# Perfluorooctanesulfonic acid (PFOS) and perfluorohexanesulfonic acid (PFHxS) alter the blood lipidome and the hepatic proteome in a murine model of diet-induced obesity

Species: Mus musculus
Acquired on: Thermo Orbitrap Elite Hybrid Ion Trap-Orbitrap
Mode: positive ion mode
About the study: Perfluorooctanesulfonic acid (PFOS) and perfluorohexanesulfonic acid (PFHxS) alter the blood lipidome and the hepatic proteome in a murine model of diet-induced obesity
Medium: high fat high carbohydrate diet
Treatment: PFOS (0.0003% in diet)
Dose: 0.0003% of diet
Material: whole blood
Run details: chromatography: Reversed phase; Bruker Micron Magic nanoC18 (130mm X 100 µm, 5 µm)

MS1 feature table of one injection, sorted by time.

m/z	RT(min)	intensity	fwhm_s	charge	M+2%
534.541	28.17	9.0e2	32	-	-
688.888	28.17	8.3e2	34	-	-
649.611	28.17	8.2e2	41	-	-
615.839	28.19	1.8e3	8	-	-
626.365	28.19	1.6e3	16	3	-
712.051	28.19	1.5e3	33	-	-
605.083	28.19	1.4e3	56	-	-
614.031	28.19	1.4e3	33	-	-
584.840	28.19	1.1e3	19	2	-
418.033	28.19	1.1e3	111	-	-
625.048	28.19	9.5e2	27	-	-
443.141	28.19	9.0e2	96	-	-
780.457	28.19	8.8e2	40	-	-
589.097	28.19	8.1e2	19	-	-
700.411	28.22	2.4e3	15	-	-
619.038	28.22	2.1e3	18	3	-
620.690	28.22	1.3e3	18	3	-
385.147	28.22	1.0e3	14	-	-
785.461	28.22	9.0e2	42	-	-
638.604	28.22	8.6e2	44	-	-
654.855	28.22	8.3e2	21	-	-
850.251	28.24	1.0e4	6	1	-
669.866	28.24	8.9e2	15	-	-
625.842	28.24	8.2e2	21	-	-
649.360	28.26	1.8e3	30	-	-
596.098	28.26	1.3e3	30	-	-
653.365	28.26	1.3e3	36	-	-
624.713	28.26	1.0e3	32	-	-
652.146	28.26	8.9e2	120	-	-
672.911	28.26	8.8e2	24	-	-
720.413	28.26	8.3e2	31	-	-
712.386	28.29	1.5e3	34	-	-
794.795	28.29	1.1e3	17	-	-
387.235	28.29	1.0e3	24	-	-
607.355	28.29	9.0e2	10	-	-
394.301	28.31	1.6e3	26	-	-
633.713	28.31	1.3e3	24	3	-
719.378	28.31	1.1e3	9	-	-
373.105	28.31	9.9e2	21	-	-
595.847	28.34	1.2e3	24	2	-
454.867	28.34	9.7e2	26	-	-
806.442	28.34	9.4e2	7	-	-
665.361	28.34	9.2e2	21	-	-
628.038	28.38	2.4e3	26	3	-
660.367	28.38	1.3e3	53	-	-
751.948	28.38	1.0e3	18	-	-
631.102	28.38	1.0e3	29	2	-
639.724	28.38	8.7e2	14	-	-
697.361	28.38	8.5e2	57	-	-
808.802	28.38	8.1e2	13	3	-
387.199	28.43	1.3e3	13	-	-
656.385	28.43	1.0e3	27	-	-
1072.307	28.47	3.1e3	15	1	-
816.214	28.47	2.4e3	16	-	-
627.347	28.47	1.5e3	35	-	-
857.205	28.47	1.1e3	18	-	-
726.726	28.47	9.3e2	33	-	-
742.929	28.47	9.0e2	18	-	-
642.713	28.51	1.6e3	30	3	-
694.422	28.51	9.1e2	15	-	-
669.406	28.51	8.8e2	41	-	-
356.073	28.54	2.1e3	52	-	-
660.116	28.54	1.5e3	41	-	-
648.389	28.54	8.4e2	11	3	-
744.438	28.56	1.5e3	15	-	-
670.871	28.56	1.3e3	33	-	-
643.598	28.56	1.0e3	46	-	-
850.251	28.58	1.1e4	15	-	-
851.251	28.58	9.3e3	15	1	36
815.214	28.58	4.5e3	15	-	-
855.206	28.58	2.3e3	18	-	-
1038.271	28.58	1.7e3	19	-	-
817.212	28.58	1.7e3	16	-	-
554.176	28.58	1.6e3	16	1	-
628.195	28.58	1.5e3	16	-	-
776.233	28.58	1.3e3	18	-	-
395.240	28.58	1.1e3	68	-	-
607.105	28.58	1.0e3	13	-	-
653.617	28.58	9.2e2	46	2	-
627.598	28.58	9.2e2	21	-	-
650.396	28.58	8.3e2	18	-	-
682.129	28.65	1.3e3	18	-	-
680.929	28.65	8.9e2	57	-	-
724.453	28.65	8.3e2	27	-	-
657.723	28.67	1.7e3	10	-	-
560.871	28.67	1.2e3	238	-	-
642.108	28.67	9.6e2	52	-	-
652.363	28.70	8.5e2	13	-	-
642.359	28.72	1.1e3	48	-	-
672.398	28.72	1.0e3	21	-	-
681.878	28.72	8.4e2	25	-	-
648.858	28.74	1.3e3	32	-	-
611.827	28.74	8.4e2	56	-	-
702.440	28.77	1.1e3	63	-	-
362.025	28.77	1.0e3	70	-	-
570.340	28.79	1.9e3	27	-	-
649.109	28.79	1.6e3	53	-	-
644.914	28.79	9.2e2	33	-	-
664.372	28.79	9.0e2	65	-	-
850.251	28.82	1.2e4	7	1	53
1072.307	28.82	4.1e3	9	1	-
815.214	28.82	3.3e3	10	-	-
559.131	28.82	2.2e3	11	-	-
506.086	28.82	1.4e3	231	-	-
672.064	28.82	1.2e3	17	-	-
653.114	28.82	1.0e3	12	-	-
677.740	28.82	1.0e3	12	-	-
710.953	28.86	9.0e2	47	-	-
659.865	28.93	1.5e3	48	-	-
687.074	28.93	9.2e2	14	-	-
414.061	28.93	8.9e2	17	-	-
371.316	28.95	1.8e3	134	1	-
781.824	28.95	9.2e2	158	-	-
431.225	28.98	1.6e3	14	-	-
787.841	28.98	1.2e3	195	-	-
607.210	28.98	1.0e3	31	-	-
816.946	28.98	9.9e2	7	2	-
407.204	29.00	1.1e3	47	-	-
707.922	29.00	9.8e2	46	-	-
596.132	29.02	1.2e3	278	1	-
645.849	29.02	9.4e2	63	-	-
499.179	29.02	8.2e2	7	-	-
832.822	29.05	9.0e2	64	-	-
671.122	29.07	1.2e3	67	2	-
670.871	29.09	8.7e2	24	-	-
365.105	29.09	8.3e2	115	-	-
671.373	29.12	1.5e3	8	-	-
838.838	29.12	1.2e3	124	-	-
617.137	29.16	9.0e2	104	-	-
609.348	29.16	9.0e2	16	-	-
704.142	29.16	8.4e2	31	-	-
699.378	29.18	8.4e2	22	-	-
653.375	29.18	8.3e2	24	-	-
452.870	29.23	1.8e3	13	-	-
692.884	29.23	1.1e3	13	2	-
365.157	29.23	9.2e2	41	-	-
535.035	29.25	1.0e3	12	-	-
620.372	29.29	1.1e3	17	-	-
682.129	29.29	9.6e2	35	-	-
393.225	29.32	2.3e3	58	-	-
493.277	29.32	1.8e3	70	-	-
693.135	29.32	1.2e3	27	-	-
598.358	29.32	9.1e2	14	-	-
356.073	29.34	2.3e3	125	-	-
465.143	29.34	1.2e3	196	-	-
681.877	29.34	9.5e2	22	2	-
601.088	29.34	9.4e2	140	-	-
570.351	29.34	9.4e2	13	-	-
642.385	29.37	1.1e3	40	-	-
475.251	29.41	1.5e3	10	-	-
431.092	29.44	1.2e3	64	-	-
815.214	29.44	1.0e3	15	-	-
579.352	29.49	8.3e2	7	-	-
715.148	29.51	9.5e2	21	-	-
584.275	29.54	2.5e3	18	1	-
741.195	29.54	1.4e3	259	-	-
606.258	29.54	1.3e3	16	1	-
611.325	29.56	9.2e2	30	-	-
360.032	29.59	8.9e2	18	-	-
418.280	29.59	8.2e2	18	-	-
507.314	29.62	8.3e2	48	-	-
430.888	29.69	6.0e3	12	-	-
432.885	29.69	5.0e3	12	-	-
428.891	29.69	2.7e3	12	-	-
434.882	29.69	2.5e3	9	-	-
452.870	29.69	1.9e3	12	-	-
454.867	29.69	1.6e3	10	-	-
450.873	29.69	1.1e3	10	-	-
564.140	29.71	3.2e3	12	1	-
519.277	29.76	1.1e3	10	-	-
540.159	29.83	1.5e3	165	-	-
666.373	29.83	1.1e3	50	-	-
430.914	29.92	1.4e3	294	-	-
356.103	29.99	1.2e3	17	-	-
620.371	30.01	8.6e2	48	-	-
694.423	30.01	8.3e2	12	-	-
550.217	30.05	1.3e3	230	-	-
652.874	30.05	1.1e3	56	-	-
558.348	30.09	1.1e3	9	-	-
674.887	30.09	9.1e2	47	-	-
579.122	30.11	2.0e3	442	-	-
523.114	30.14	2.4e4	17	1	5
447.123	30.14	2.7e3	200	-	-
449.114	30.19	1.9e3	432	-	-
653.124	30.19	1.3e3	347	-	-
644.862	30.19	9.0e2	9	-	-
575.843	30.21	1.0e3	11	-	-
469.106	30.21	1.0e3	23	-	-
630.861	30.21	8.8e2	120	-	-
430.888	30.24	3.7e3	26	-	-
852.250	30.24	1.2e3	18	-	-
817.212	30.24	1.2e3	9	-	-
581.102	30.26	1.6e3	310	-	-
360.032	30.26	9.5e2	18	-	-
507.084	30.32	1.1e3	83	-	-
602.375	30.35	9.6e2	17	-	-
399.178	30.38	1.3e3	12	-	-
533.191	30.38	8.6e2	118	-	-
425.311	30.45	1.2e3	29	-	-
392.288	30.45	1.1e3	60	-	-
670.174	30.45	8.8e2	27	-	-
635.385	30.45	8.5e2	35	-	-
447.293	30.47	5.3e3	24	1	-
594.340	30.47	1.0e3	41	-	-
442.337	30.49	1.1e3	26	-	-
816.214	30.54	1.5e3	16	-	-
688.387	30.54	9.0e2	26	-	-
649.887	30.64	8.5e2	24	1	-
419.240	30.70	9.1e2	17	-	-
413.077	30.72	1.2e3	20	-	-
427.194	30.72	1.0e3	48	-	-
597.857	30.77	8.9e2	48	2	-
624.236	30.85	1.1e3	146	-	-
600.888	30.85	9.0e2	32	-	-
729.936	30.85	8.3e2	14	-	-
628.195	30.88	1.3e3	7	-	-
742.196	30.88	8.9e2	286	-	-
722.445	30.88	8.9e2	16	-	-
373.220	30.92	2.5e3	24	1	-
816.215	30.92	1.7e3	14	-	-
523.133	30.96	1.3e3	290	-	-
413.096	30.96	1.2e3	27	-	-
751.439	30.96	1.1e3	13	-	-
760.220	30.96	1.1e3	60	-	-
471.131	30.99	8.1e2	94	-	-
935.449	31.01	8.8e2	7	-	-
586.356	31.01	8.6e2	27	-	-
740.448	31.01	8.3e2	42	-	-
393.298	31.07	5.4e3	34	1	-
430.888	31.07	4.3e3	24	-	-
434.883	31.07	1.5e3	20	-	-
452.870	31.07	1.1e3	28	-	-
371.316	31.10	1.5e3	34	-	-
432.090	31.12	1.2e3	18	-	-
454.867	31.12	9.9e2	34	-	-
659.417	31.16	8.2e2	51	-	-
476.109	31.22	1.9e3	19	-	-
481.064	31.25	4.8e3	19	1	-
459.082	31.25	3.7e3	19	1	-
441.072	31.27	7.7e3	18	1	-
431.092	31.27	1.5e3	87	-	-
445.277	31.27	1.2e3	18	-	-
580.124	31.27	8.5e2	50	-	-
815.214	31.32	1.8e3	11	-	-
707.922	31.35	9.0e2	29	-	-
413.078	31.37	1.9e3	39	1	-
449.149	31.37	8.4e2	91	-	-
688.424	31.37	8.1e2	58	-	-
743.435	31.39	8.7e2	36	-	-
667.930	31.46	1.0e3	34	-	-
721.924	31.48	8.2e2	52	-	-
557.163	31.50	1.1e3	12	-	-
757.457	31.50	8.2e2	43	2	-
413.076	31.53	1.5e3	15	-	-
652.874	31.53	9.0e2	67	-	-
1072.307	31.55	1.1e3	19	-	-
414.061	31.64	7.6e3	20	1	-
454.053	31.64	1.8e3	20	1	-
432.072	31.64	1.1e3	32	-	-
688.387	31.72	9.1e2	42	-	-
376.202	31.72	9.1e2	30	-	-
735.444	31.80	9.0e2	35	-	-
430.888	31.83	4.3e3	7	-	-
601.189	31.83	4.1e3	12	1	-
428.891	31.83	2.4e3	7	-	-
452.870	31.83	1.3e3	27	-	-
387.098	31.86	1.1e3	27	-	-
738.970	31.86	8.5e2	31	-	-
471.183	31.88	1.1e3	14	-	-
471.307	31.88	1.1e3	16	-	-
559.324	32.01	8.2e2	101	-	-
787.983	32.03	8.8e2	18	-	-
669.174	32.08	1.3e3	89	-	-
596.155	32.08	1.3e3	56	-	-
669.421	32.11	9.2e2	28	-	-
688.888	32.11	9.0e2	11	-	-
586.356	32.11	8.6e2	44	-	-
431.092	32.13	1.1e3	18	-	-
617.179	32.13	9.7e2	16	-	-
447.123	32.16	2.0e3	40	-	-
716.425	32.16	9.7e2	33	-	-
504.119	32.18	1.0e3	10	-	-
544.118	32.22	8.1e2	59	-	-
595.370	32.29	8.4e2	21	-	-
779.986	32.31	1.1e3	9	-	-
630.861	32.31	9.3e2	20	-	-
356.073	32.35	2.5e3	24	-	-
655.853	32.35	8.5e2	47	-	-
383.168	32.40	8.8e2	21	-	-
677.364	32.43	8.8e2	52	-	-
725.425	32.49	1.0e3	29	-	-
615.390	32.49	9.2e2	22	-	-
716.927	32.49	8.4e2	21	-	-
656.386	32.54	9.0e2	8	-	-
622.347	32.56	1.1e3	77	-	-
652.873	32.60	1.2e3	42	-	-
677.866	32.62	9.8e2	14	-	-
399.162	32.65	2.5e3	13	-	-
718.951	32.65	1.0e3	32	2	-
612.381	32.65	8.4e2	22	-	-
434.882	32.68	1.5e3	35	-	-
666.876	32.68	1.1e3	40	-	-
451.259	32.68	1.1e3	10	-	-
430.888	32.75	4.4e3	21	-	-
428.891	32.75	2.1e3	35	-	-
641.883	32.75	1.6e3	38	-	-
652.911	32.75	1.1e3	55	-	-
656.908	32.75	9.6e2	24	-	-
758.221	32.77	2.4e3	116	1	-
668.177	32.77	1.9e3	425	-	-
651.145	32.77	1.7e3	169	-	-
616.140	32.77	1.2e3	100	-	-
359.219	32.77	9.4e2	21	-	-
367.173	32.77	9.0e2	73	-	-
534.255	32.77	8.5e2	18	-	-
687.200	32.80	1.6e3	36	-	-
689.158	32.80	1.5e3	40	-	-
790.994	32.80	1.0e3	41	-	-
732.450	32.80	8.9e2	21	-	-
790.461	32.80	8.4e2	17	-	-
696.937	32.86	1.4e3	51	-	-
718.403	32.86	9.9e2	37	-	-
732.413	32.86	8.6e2	17	-	-
648.410	32.86	8.2e2	22	-	-
659.417	32.88	1.9e3	51	-	-
589.343	32.88	1.2e3	19	-	-
642.385	32.88	1.1e3	36	-	-
506.104	32.91	3.0e3	516	-	-
674.924	32.91	1.4e3	42	-	-
758.490	32.91	1.1e3	16	-	-
441.209	32.93	3.3e3	15	-	-
644.398	32.93	1.8e3	31	-	-
707.924	32.93	1.6e3	60	-	-
749.961	32.93	1.4e3	28	-	-
500.379	32.96	3.2e3	18	-	-
633.871	32.96	1.9e3	55	-	-
703.442	32.96	1.8e3	95	-	-
483.353	32.96	1.8e3	24	-	-
705.936	32.96	1.6e3	63	-	-
633.337	32.96	1.3e3	43	-	-
632.357	32.96	1.2e3	17	-	-
505.335	33.00	1.2e4	22	1	-
413.077	33.00	3.4e3	24	-	-
543.117	33.00	2.8e3	167	-	-
725.455	33.00	1.8e3	38	-	-
641.373	33.00	1.8e3	61	-	-
688.386	33.00	1.4e3	56	-	-
604.354	33.00	1.3e3	46	-	-
738.939	33.00	1.2e3	32	-	-
735.443	33.03	2.6e3	130	-	-
755.479	33.03	2.6e3	132	-	-
542.323	33.03	1.8e3	13	-	-
699.910	33.03	1.8e3	41	-	-
564.074	33.03	1.5e3	397	-	-
685.910	33.03	1.5e3	85	-	-
391.284	33.03	1.3e3	53	-	-
758.474	33.03	1.3e3	42	-	-
681.429	33.05	2.4e3	80	-	-
647.893	33.05	2.2e3	80	-	-
703.456	33.05	2.1e3	105	-	-
470.098	33.05	2.0e3	114	-	-
603.364	33.05	1.8e3	71	-	-
601.388	33.05	1.8e3	50	-	-
786.006	33.05	1.4e3	19	-	-
737.938	33.05	1.4e3	54	-	-
710.400	33.05	1.2e3	43	-	-
440.088	33.08	6.1e3	12	-	-
724.451	33.08	5.7e3	199	-	-
462.069	33.08	2.5e3	10	-	-
669.906	33.08	2.3e3	95	-	-
718.434	33.08	2.1e3	69	-	-
688.424	33.08	2.0e3	38	-	-
661.910	33.08	2.0e3	40	-	-
747.482	33.08	1.8e3	47	-	-
655.351	33.08	1.8e3	55	-	-
457.129	33.08	1.6e3	34	-	-
780.458	33.08	1.6e3	50	-	-
606.360	33.08	1.5e3	24	-	-
717.458	33.08	1.3e3	31	-	-
771.473	33.08	1.2e3	45	-	-
696.900	33.08	1.2e3	69	-	-
417.049	33.11	1.4e3	10	-	-
666.926	33.16	6.3e3	139	2	-
675.940	33.16	2.7e3	125	-	-
357.049	33.16	2.4e3	39	-	-
447.100	33.16	1.8e3	175	-	-
592.876	33.16	1.7e3	61	-	-
637.404	33.16	1.2e3	38	-	-
782.494	33.16	1.2e3	57	-	-
608.871	33.16	1.2e3	46	-	-
702.438	33.20	7.6e3	157	-	-
710.952	33.20	5.9e3	129	2	-
680.927	33.20	5.4e3	145	-	-
678.418	33.20	4.0e3	199	-	-
716.453	33.20	3.8e3	199	-	-
622.899	33.20	3.6e3	188	-	-
647.389	33.20	3.2e3	192	-	-
699.408	33.20	3.1e3	95	-	-
702.955	33.20	2.7e3	117	-	-
614.888	33.20	2.7e3	129	-	-
